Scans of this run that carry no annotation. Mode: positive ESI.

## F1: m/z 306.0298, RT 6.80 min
62.094|6 130.065|97 131.073|67 187.792|6 201.996|28 203.004|30 204.012|6 205.018|100 229.992|8 230.999|8

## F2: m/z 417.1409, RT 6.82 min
215.067|36 233.077|51 243.062|100 244.065|13 261.072|18

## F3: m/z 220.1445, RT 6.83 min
52.363|6 54.495|6 68.211|5 85.677|6 100.233|7 130.066|10 144.482|7 173.519|100 173.529|37

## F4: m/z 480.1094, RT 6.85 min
61.902|11 102.855|9 197.070|38 202.020|12 205.019|21 230.998|100 231.021|75 247.017|23 265.854|10 274.004|12 275.014|55 314.082|9 318.042|12 397.005|12

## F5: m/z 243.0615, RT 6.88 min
81.887|5 100.999|6 101.019|5 101.913|6 127.114|5 130.066|24 188.057|12 204.076|6 206.068|5 215.067|77 233.077|100

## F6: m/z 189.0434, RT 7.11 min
54.928|11 54.990|14 84.960|100 116.050|23 116.152|12 144.046|66 172.041|69

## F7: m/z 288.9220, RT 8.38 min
84.960|17 90.977|4 178.054|21 184.066|6 196.065|100 212.061|6 214.075|22 244.014|4 262.024|20 280.037|5

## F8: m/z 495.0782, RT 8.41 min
196.065|17 212.059|6 214.075|5 244.014|12 262.024|85 263.028|3 276.040|10 280.035|30 290.019|100 291.022|5 294.051|4 308.030|27 322.046|5

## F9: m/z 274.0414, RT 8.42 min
82.969|3 99.076|3 117.117|4 121.138|3 178.072|25 186.099|19 194.050|8 196.082|100 198.099|11 212.059|35 214.092|59 228.038|21 230.071|16 234.038|3 246.049|17

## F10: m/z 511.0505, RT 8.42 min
213.998|65 216.014|11 225.999|11 228.014|71 228.032|10 246.025|3 259.986|87 262.002|6 262.025|8 277.997|59 305.992|100 306.012|3 307.011|12 325.020|7

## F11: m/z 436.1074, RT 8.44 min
85.020|3 213.999|7 228.049|100 229.052|23 230.045|97 231.049|12 259.988|13 262.026|4 285.830|3 311.986|7 329.999|7 338.733|3 384.091|3 416.217|3

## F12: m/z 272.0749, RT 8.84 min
53.046|7 54.052|5 74.906|6 136.062|71 178.084|100 191.174|8 200.019|9 206.105|9 206.115|56 208.131|66 219.765|7 242.007|6

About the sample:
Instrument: Thermo Fusion
Run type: standard
Material: metabolite standards
Title: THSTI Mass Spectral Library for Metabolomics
